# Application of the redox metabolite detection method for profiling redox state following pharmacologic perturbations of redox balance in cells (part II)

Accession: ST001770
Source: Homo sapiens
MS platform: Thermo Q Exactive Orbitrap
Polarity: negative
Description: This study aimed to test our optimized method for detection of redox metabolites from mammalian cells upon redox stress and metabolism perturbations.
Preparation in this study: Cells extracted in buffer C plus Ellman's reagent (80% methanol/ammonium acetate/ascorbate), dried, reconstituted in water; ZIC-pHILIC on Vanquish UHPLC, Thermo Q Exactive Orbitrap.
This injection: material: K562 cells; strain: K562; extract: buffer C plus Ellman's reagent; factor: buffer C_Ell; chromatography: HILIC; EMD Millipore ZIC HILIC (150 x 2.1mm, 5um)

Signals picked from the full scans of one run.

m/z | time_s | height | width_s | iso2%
213.964 | 146 | 1.3e5 | 11 | -
203.002 | 146 | 1.1e5 | 13 | -
95.014 | 146 | 9.3e4 | 19 | -
128.072 | 146 | 7.8e4 | 22 | -
125.025 | 146 | 7.5e4 | 13 | -
78.011 | 146 | 7.2e4 | 15 | -
148.987 | 148 | 1.2e5 | 9 | -
102.002 | 148 | 1.1e5 | 9 | -
122.036 | 148 | 1.1e5 | 28 | -
110.000 | 148 | 9.4e4 | 30 | -
137.025 | 148 | 9.0e4 | 11 | -
114.935 | 148 | 8.5e4 | 17 | -
235.134 | 148 | 7.4e4 | 16 | -
781.585 | 148 | 6.9e4 | 13 | -
172.992 | 151 | 7.9e5 | 11 | -
195.066 | 151 | 4.5e5 | 11 | -
149.000 | 151 | 2.5e5 | 9 | -
178.984 | 151 | 2.3e5 | 17 | -
131.036 | 151 | 8.9e4 | 30 | -
71.014 | 151 | 8.2e4 | 50 | -
112.040 | 151 | 7.4e4 | 19 | -
154.943 | 151 | 7.2e4 | 13 | -
248.973 | 151 | 6.9e4 | 41 | -
292.192 | 151 | 6.8e4 | 10 | -
138.020 | 153 | 8.5e5 | 58 | -
151.040 | 153 | 6.9e5 | 13 | -
206.083 | 153 | 3.0e5 | 19 | -
179.000 | 153 | 2.3e5 | 37 | -
136.017 | 153 | 1.8e5 | 13 | -
549.951 | 153 | 1.4e5 | 18 | -
171.012 | 153 | 1.4e5 | 13 | -
182.082 | 153 | 8.7e4 | 19 | -
123.986 | 153 | 7.7e4 | 15 | -
225.077 | 153 | 7.3e4 | 14 | -
261.135 | 153 | 6.7e4 | 11 | -
159.103 | 153 | 6.5e4 | 9 | -
492.875 | 153 | 6.3e4 | 6 | -
768.535 | 153 | 6.1e4 | 11 | -
381.982 | 155 | 1.9e5 | 12 | -
196.025 | 155 | 8.6e4 | 9 | -
164.036 | 155 | 7.8e4 | 11 | -
220.019 | 155 | 7.0e4 | 56 | -
199.109 | 155 | 6.9e4 | 11 | -
85.004 | 155 | 6.6e4 | 13 | -
241.145 | 155 | 5.9e4 | 6 | -
171.067 | 157 | 1.1e5 | 69 | -
74.991 | 157 | 9.8e4 | 67 | -
185.082 | 157 | 9.0e4 | 52 | -
114.936 | 157 | 8.9e4 | 22 | -
779.569 | 157 | 8.5e4 | 24 | -
120.057 | 157 | 7.9e4 | 15 | -
144.111 | 157 | 7.0e4 | 17 | -
105.021 | 157 | 6.5e4 | 19 | -
153.979 | 157 | 6.0e4 | 13 | -
249.150 | 157 | 5.9e4 | 15 | -
83.025 | 157 | 5.6e4 | 17 | -
96.009 | 157 | 5.5e4 | 22 | -
131.072 | 159 | 3.1e5 | 19 | -
165.056 | 159 | 2.0e5 | 15 | -
873.676 | 159 | 7.3e4 | 35 | -
103.999 | 159 | 7.1e4 | 9 | -
253.145 | 159 | 6.8e4 | 11 | -
320.913 | 159 | 5.7e4 | 11 | -
93.019 | 159 | 5.6e4 | 11 | -
147.030 | 159 | 5.6e4 | 9 | -
449.970 | 161 | 1.1e5 | 8 | -
227.140 | 161 | 1.0e5 | 22 | -
389.987 | 161 | 9.1e4 | 14 | -
170.028 | 161 | 8.5e4 | 35 | -
139.023 | 161 | 8.5e4 | 26 | -
135.002 | 161 | 8.3e4 | 32 | -
700.505 | 161 | 7.6e4 | 17 | -
199.134 | 161 | 7.5e4 | 24 | -
429.023 | 161 | 7.2e4 | 28 | -
96.977 | 161 | 6.2e4 | 15 | -
255.984 | 161 | 6.0e4 | 11 | -
513.155 | 163 | 3.6e5 | 34 | -
223.986 | 164 | 8.6e5 | 61 | -
194.011 | 164 | 6.4e5 | 88 | -
122.995 | 164 | 3.5e5 | 71 | -
178.984 | 164 | 2.9e5 | 22 | -
220.065 | 164 | 2.7e5 | 15 | -
169.098 | 164 | 2.6e5 | 92 | -
181.991 | 164 | 1.9e5 | 67 | -
74.025 | 164 | 1.8e5 | 22 | -
210.023 | 164 | 1.8e5 | 13 | -
83.014 | 164 | 1.7e5 | 9 | -
148.988 | 164 | 1.7e5 | 30 | -
98.025 | 164 | 1.7e5 | 60 | -
134.895 | 164 | 1.2e5 | 26 | -
214.049 | 164 | 1.1e5 | 13 | -
348.978 | 164 | 1.1e5 | 9 | -
318.065 | 164 | 1.0e5 | 11 | -
221.946 | 164 | 9.8e4 | 9 | -
126.905 | 164 | 8.2e4 | 9 | -
207.139 | 164 | 6.8e4 | 19 | -
166.985 | 164 | 6.5e4 | 28 | -
505.997 | 164 | 6.0e4 | 6 | -
221.155 | 164 | 5.9e4 | 6 | -
110.025 | 164 | 5.5e4 | 19 | -
